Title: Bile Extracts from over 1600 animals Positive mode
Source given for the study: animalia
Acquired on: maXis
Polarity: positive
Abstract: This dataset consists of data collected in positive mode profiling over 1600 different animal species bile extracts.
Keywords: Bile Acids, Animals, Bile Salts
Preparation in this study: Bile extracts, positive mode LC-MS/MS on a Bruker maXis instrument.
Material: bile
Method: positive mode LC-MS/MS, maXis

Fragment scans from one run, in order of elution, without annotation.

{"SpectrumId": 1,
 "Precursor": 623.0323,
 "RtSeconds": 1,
 "masses": [331.952,351.956,353.955,393.972,413.978,415.973,455.988,475.990,477.988,478.990,540.006,541.010,558.020,623.033],
 "heights": [11,6,6,20,15,12,21,21,38,7,100,10,32,81]}

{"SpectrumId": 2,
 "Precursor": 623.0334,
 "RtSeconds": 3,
 "masses": [289.939,331.952,351.962,393.967,413.977,415.973,455.989,457.988,475.992,477.990,540.006,541.009,558.018,623.033],
 "heights": [7,10,7,19,15,13,17,7,24,40,100,11,34,85]}

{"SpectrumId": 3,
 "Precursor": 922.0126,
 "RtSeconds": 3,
 "masses": [565.974,622.015,677.969,922.002],
 "heights": [4,6,5,100]}

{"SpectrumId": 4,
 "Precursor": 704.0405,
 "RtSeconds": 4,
 "masses": [551.978,573.774,602.034,643.906,644.011,645.029],
 "heights": [5,6,18,9,100,10]}

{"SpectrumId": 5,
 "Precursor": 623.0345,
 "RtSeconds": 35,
 "masses": [289.946,331.954,351.959,393.967,413.974,415.968,455.985,457.979,475.996,477.988,540.007,541.003,558.014,623.033],
 "heights": [8,12,10,23,18,15,20,7,26,36,100,10,30,86]}

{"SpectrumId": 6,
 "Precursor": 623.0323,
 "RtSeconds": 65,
 "masses": [289.946,331.953,351.962,393.969,413.977,415.975,455.990,457.987,475.996,477.990,540.006,541.009,558.017,623.033],
 "heights": [10,13,10,28,17,17,19,10,25,42,100,13,34,92]}

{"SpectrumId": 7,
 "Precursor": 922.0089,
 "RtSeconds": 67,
 "masses": [278.013,491.904,537.847,622.033,789.965,922.015],
 "heights": [7,4,4,5,5,100]}

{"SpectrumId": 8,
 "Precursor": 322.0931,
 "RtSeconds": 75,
 "masses": [108.007,109.068,126.025,137.017,137.059,138.063,165.017,165.055,166.057,239.027,253.898,265.053,290.064,291.042],
 "heights": [6,5,24,10,100,10,5,71,11,4,4,4,7,4]}

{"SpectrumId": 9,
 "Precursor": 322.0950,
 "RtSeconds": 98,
 "masses": [109.070,126.023,137.060,138.069,165.053,166.057,290.077],
 "heights": [4,24,100,6,51,6,4]}

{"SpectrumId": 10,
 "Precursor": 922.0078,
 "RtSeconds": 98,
 "masses": [301.138,366.055,496.015,621.340,677.940,703.117,842.042,922.011],
 "heights": [7,11,5,6,5,8,5,100]}

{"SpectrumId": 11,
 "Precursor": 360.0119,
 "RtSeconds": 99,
 "masses": [199.983,217.971,218.008,219.988,254.010,254.038,328.016,330.049,331.059,344.060,345.022,345.935,346.032,350.055],
 "heights": [31,8,15,9,12,10,21,19,17,13,8,10,100,10]}

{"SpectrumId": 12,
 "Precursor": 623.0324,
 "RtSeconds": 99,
 "masses": [289.941,331.955,351.959,393.970,413.976,415.971,455.988,457.986,475.993,477.989,540.005,541.010,558.018,623.032],
 "heights": [8,16,14,20,16,14,21,7,23,42,100,14,33,92]}

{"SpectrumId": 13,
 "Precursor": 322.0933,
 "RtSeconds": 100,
 "masses": [109.067,126.021,137.060,138.058,165.056,166.059,290.075],
 "heights": [4,15,100,4,58,9,3]}

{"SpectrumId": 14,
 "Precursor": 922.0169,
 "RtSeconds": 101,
 "masses": [366.055,378.058,400.032,628.150,658.014,692.139,703.101,704.092,719.045,852.931,922.013],
 "heights": [17,5,4,5,4,4,13,4,5,5,100]}

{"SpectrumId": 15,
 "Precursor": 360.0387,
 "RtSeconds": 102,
 "masses": [163.968,181.978,199.993,218.002,227.985,236.025,238.035,254.029,328.008,330.048,345.023,346.025,347.023,360.034],
 "heights": [12,24,94,25,14,19,18,14,31,33,17,100,25,55]}

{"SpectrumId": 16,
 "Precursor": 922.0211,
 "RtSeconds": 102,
 "masses": [283.099,366.039,367.087,677.982,687.159,703.098,704.125,817.471,922.012],
 "heights": [4,19,4,4,4,7,7,4,100]}

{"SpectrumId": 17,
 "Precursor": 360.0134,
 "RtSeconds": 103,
 "masses": [199.989,209.970,218.006,227.989,238.030,238.052,268.097,328.007,329.997,330.053,332.035,338.063,346.026,350.066],
 "heights": [36,10,10,26,9,10,10,31,10,13,19,14,100,18]}

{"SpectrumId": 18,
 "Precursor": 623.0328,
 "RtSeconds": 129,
 "masses": [289.942,331.952,351.959,393.971,413.975,415.973,455.988,457.982,475.995,477.989,540.006,541.005,558.017,623.035],
 "heights": [7,12,8,25,13,14,20,10,29,40,100,11,36,85]}

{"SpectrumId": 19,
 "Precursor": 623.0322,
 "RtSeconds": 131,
 "masses": [289.943,331.953,351.963,393.971,395.965,413.977,415.973,455.987,475.995,477.990,540.008,541.010,558.017,623.032],
 "heights": [7,12,11,25,6,12,15,21,20,33,100,10,34,79]}

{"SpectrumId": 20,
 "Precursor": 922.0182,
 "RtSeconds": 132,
 "masses": [241.098,381.075,392.128,394.084,637.074,789.989,797.063,922.013],
 "heights": [5,4,5,4,4,5,5,100]}

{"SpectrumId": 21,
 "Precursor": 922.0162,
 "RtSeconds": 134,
 "masses": [242.009,250.812,288.010,387.118,422.131,622.030,922.014],
 "heights": [6,5,5,5,5,5,100]}

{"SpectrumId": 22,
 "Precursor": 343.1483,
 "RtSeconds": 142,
 "masses": [130.053,131.054,131.093,137.062,138.061,147.079,165.055,166.063,175.109,182.085,189.119,204.106,219.147,221.085],
 "heights": [14,6,9,59,10,7,100,16,17,11,8,6,6,6]}

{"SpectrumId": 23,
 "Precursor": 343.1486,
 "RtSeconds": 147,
 "masses": [102.054,129.064,130.052,137.061,138.062,147.078,165.056,166.062,182.082,220.100,248.090,266.102],
 "heights": [9,8,17,54,7,4,100,10,16,4,10,5]}

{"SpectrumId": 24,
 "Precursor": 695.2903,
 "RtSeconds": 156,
 "masses": [126.024,163.082,163.111,177.129,187.114,205.124,206.130,274.115,312.124,330.134,331.137,332.130,392.112,622.047],
 "heights": [7,5,30,10,5,38,18,4,11,100,13,5,5,6]}

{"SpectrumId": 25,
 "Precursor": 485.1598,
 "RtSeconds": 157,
 "masses": [175.112,177.092,204.133,244.051,274.112,286.114,287.121,300.129,301.077,301.120,328.070,328.119,329.123,453.128],
 "heights": [11,17,10,10,10,34,11,69,10,13,10,100,24,46]}

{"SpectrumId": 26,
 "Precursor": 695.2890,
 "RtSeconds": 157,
 "masses": [126.021,159.115,163.110,177.126,179.132,187.109,205.123,206.119,312.128,330.136,331.141,392.101,413.262,622.034],
 "heights": [6,9,18,8,4,12,51,4,12,100,14,7,5,6]}

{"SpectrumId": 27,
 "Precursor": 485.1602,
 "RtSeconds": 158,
 "masses": [175.113,177.089,204.135,218.162,230.054,232.064,244.058,274.090,274.115,286.112,300.124,310.112,328.120,453.141],
 "heights": [10,18,11,10,11,11,12,13,15,27,93,12,100,45]}

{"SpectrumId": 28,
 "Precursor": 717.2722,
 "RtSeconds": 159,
 "masses": [148.005,149.997,187.115,195.140,205.122,206.119,227.106,331.139,352.118,353.121,354.088,370.133,371.119,394.090],
 "heights": [98,6,6,5,29,5,13,7,100,14,6,33,8,6]}

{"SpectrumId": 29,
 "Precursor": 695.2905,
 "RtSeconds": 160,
 "masses": [126.021,145.098,163.113,177.129,187.114,205.121,206.127,274.103,312.120,330.135,331.142,332.128,347.121,622.022],
 "heights": [12,7,15,15,8,65,11,4,9,100,24,7,4,4]}

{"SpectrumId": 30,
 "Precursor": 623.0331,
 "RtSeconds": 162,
 "masses": [289.943,331.953,351.959,353.958,393.971,413.975,415.977,455.989,475.995,477.988,540.006,541.009,558.018,623.034],
 "heights": [10,14,11,6,25,17,13,23,23,44,100,14,32,84]}
